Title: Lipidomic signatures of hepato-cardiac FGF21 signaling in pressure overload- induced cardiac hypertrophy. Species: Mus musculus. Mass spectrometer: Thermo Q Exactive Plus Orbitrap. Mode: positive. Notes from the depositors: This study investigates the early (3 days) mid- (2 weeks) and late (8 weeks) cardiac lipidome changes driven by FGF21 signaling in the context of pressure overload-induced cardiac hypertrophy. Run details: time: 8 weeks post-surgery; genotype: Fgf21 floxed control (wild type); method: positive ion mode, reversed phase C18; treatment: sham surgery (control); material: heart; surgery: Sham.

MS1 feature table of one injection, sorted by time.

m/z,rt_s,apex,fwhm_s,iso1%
252.1820,586,5.7e5,228,-
187.1233,586,5.3e5,41,-
320.2809,586,5.3e5,20,-
275.1867,586,5.2e5,72,-
295.2605,586,4.4e5,15,-
263.1947,588,4.3e5,15,-
212.1477,590,4.5e5,38,-
178.0865,590,4.4e5,28,-
909.6708,593,8.2e5,9,-
770.6071,593,8.0e5,21,-
155.1545,593,6.2e5,293,-
300.2071,593,6.0e5,245,-
285.1809,593,4.6e5,9,-
816.5530,595,9.7e5,11,-
265.2102,595,4.8e5,26,-
223.1556,595,4.5e5,13,-
705.5201,597,5.0e5,37,-
319.2606,597,4.2e5,15,-
228.1786,599,6.5e5,261,-
152.1265,599,4.8e5,7,-
778.5552,599,4.7e5,9,-
218.1543,599,4.7e5,13,-
822.6386,601,6.2e5,11,-
181.1449,601,4.8e5,19,-
880.6217,601,4.3e5,9,-
319.2494,603,4.9e5,21,-
282.2177,604,5.0e5,68,-
321.2762,606,5.3e5,105,-
268.2383,606,5.0e5,47,-
243.1858,606,4.8e5,47,-
617.4674,606,4.4e5,43,-
254.1500,606,4.3e5,21,-
293.1973,610,4.8e5,60,-
800.5577,612,6.0e5,9,-
728.5598,612,5.1e5,7,-
201.1389,614,6.1e5,274,-
331.2493,614,5.4e5,43,-
170.1372,614,4.5e5,41,-
162.1117,616,6.2e5,84,-
218.1543,616,5.0e5,69,-
285.3345,616,5.0e5,64,-
261.2425,616,4.7e5,58,-
820.5867,617,6.0e5,15,-
295.2605,619,4.2e5,17,-
187.1233,619,4.2e5,9,-
557.3994,621,4.9e5,28,-
285.1810,623,4.9e5,19,-
293.1860,623,4.4e5,49,-
180.1579,623,4.2e5,23,-
256.1657,625,4.5e5,15,-
784.5844,627,6.3e5,10,-
173.1077,627,5.6e5,211,-
159.1130,627,4.8e5,15,-
262.2008,629,5.3e5,34,-
256.1909,629,5.1e5,41,-
284.1970,629,4.4e5,19,-
193.1612,629,4.1e5,19,-
340.3939,631,5.6e5,75,-
202.1804,631,4.4e5,15,-
236.2122,631,4.0e5,11,-
252.1788,633,4.3e5,34,-
319.2608,633,3.8e5,17,-
843.6601,634,7.5e5,9,-
750.5420,634,6.7e5,9,-
152.1265,634,4.8e5,76,-
617.4674,634,4.1e5,34,-
262.2028,634,4.0e5,17,-
279.1816,638,4.2e5,9,-
209.2014,642,4.3e5,9,-
241.1660,644,4.9e5,45,-
285.1809,646,4.6e5,15,-
181.1449,646,4.5e5,13,-
268.2383,648,5.0e5,99,-
304.2020,648,4.3e5,17,-
170.1371,651,4.6e5,28,-
228.1344,653,4.7e5,15,-
307.2016,655,4.7e5,77,-
291.2543,657,6.2e5,219,-
236.2122,657,5.1e5,21,-
253.2104,657,4.9e5,28,-
193.1612,657,4.7e5,25,-
310.2126,657,4.1e5,17,-
197.1845,657,4.0e5,17,-
838.6337,659,8.0e5,21,-
224.1870,659,4.5e5,45,-
216.1708,661,3.9e5,13,-
197.2015,665,6.0e5,215,-
230.1865,665,4.6e5,47,-
200.1839,666,5.2e5,221,-
265.2102,672,5.5e5,19,-
211.1556,672,4.4e5,22,-
233.1287,672,4.1e5,36,-
262.2028,672,4.1e5,11,-
157.0974,674,4.6e5,50,-
661.4938,674,4.1e5,15,-
285.1810,676,4.5e5,13,-
188.1647,678,3.9e5,15,-
636.5570,680,6.0e5,7,-
163.0868,680,4.5e5,58,-
321.2538,680,4.4e5,80,-
236.1398,680,4.0e5,34,-
186.1280,682,4.6e5,110,-
861.6710,685,5.6e5,9,-
761.6544,685,5.0e5,7,-
198.1968,685,4.8e5,15,-
262.1551,687,4.8e5,129,-
228.1498,689,5.3e5,69,-
705.5203,689,4.1e5,17,-
202.1804,689,4.1e5,22,-
197.1845,691,4.1e5,28,-
151.1121,691,4.1e5,11,-
209.2015,691,3.8e5,19,-
181.1450,693,4.0e5,11,-
239.1584,694,4.8e5,127,-
543.3838,694,4.2e5,17,-
242.1500,694,4.2e5,13,-
295.2605,696,5.0e5,26,-
275.1867,698,5.1e5,130,-
183.1574,698,4.8e5,86,-
280.2383,698,4.4e5,37,-
162.1126,700,7.0e5,71,-
796.5868,700,5.9e5,11,-
284.1969,700,4.9e5,24,-
152.1265,702,4.5e5,47,-
221.2015,702,4.2e5,9,-
331.2494,704,4.3e5,34,-
279.1817,704,4.1e5,17,-
189.1026,704,3.9e5,24,-
795.6365,705,8.7e5,15,-
184.0738,705,7.2e5,12,-
254.1500,705,4.8e5,123,-
396.3323,705,4.8e5,176,-
321.2538,705,4.4e5,54,-
267.2293,705,4.3e5,22,-
831.6968,707,6.3e5,10,-
573.4413,707,4.3e5,11,-
275.1755,709,4.3e5,45,-
263.1948,709,4.2e5,15,-
772.5867,711,6.6e5,10,-
157.1700,711,6.4e5,362,-
181.1450,711,4.3e5,28,-
152.0709,711,4.1e5,24,-
162.1120,715,6.4e5,28,-
261.2425,717,5.3e5,131,-
202.1189,718,5.6e5,130,-
241.1660,720,4.7e5,58,-
178.0865,720,4.7e5,39,-
163.1080,720,4.2e5,17,-
162.1123,722,7.3e5,43,-
171.1130,722,5.4e5,101,-
160.0970,722,3.9e5,19,-
874.6699,724,5.0e5,9,-
193.1613,724,4.4e5,23,-
187.1080,724,4.1e5,13,-
705.5200,728,4.9e5,39,-
170.1290,728,4.2e5,17,-
185.2014,730,5.8e5,209,-
285.1809,730,4.7e5,90,-
261.2155,732,6.4e5,249,-
573.4409,733,4.7e5,9,-
919.6913,735,7.9e5,11,62
802.6335,735,7.7e5,30,-
245.1942,735,5.3e5,237,-
238.1995,735,4.8e5,18,-
209.2015,735,4.2e5,24,-
880.6221,737,4.9e5,58,-
209.1762,739,6.2e5,243,-
159.1130,739,5.0e5,139,-
304.2020,739,4.8e5,75,-
240.1595,741,3.7e5,19,-
268.2383,743,4.9e5,37,-
280.2383,743,4.4e5,43,-
319.2606,743,4.2e5,13,-
272.2122,743,4.1e5,13,-
170.1372,745,4.6e5,11,-
241.1660,747,5.1e5,28,-
233.1287,747,4.4e5,35,-
162.1120,749,7.0e5,54,-
284.1969,749,4.2e5,28,-
193.0974,750,3.8e5,11,-
331.2493,752,4.6e5,21,-
748.6228,754,7.0e5,30,-
223.1555,754,5.5e5,153,-
214.1915,754,4.2e5,21,-
183.1574,756,5.3e5,74,-
880.6220,758,4.1e5,17,-
249.2155,758,3.6e5,11,-
293.2447,761,5.1e5,230,-
242.1500,761,4.9e5,15,-
308.1969,761,4.7e5,13,-
159.1211,761,4.2e5,23,-
211.1556,761,4.0e5,11,-
313.2123,761,3.7e5,15,-
686.5730,765,5.2e5,7,-
181.1449,767,4.8e5,37,-
157.0973,767,4.6e5,37,-
255.1816,769,6.6e5,285,-
193.1612,769,4.5e5,33,-
272.2122,769,3.9e5,15,-
228.1345,773,4.3e5,24,-
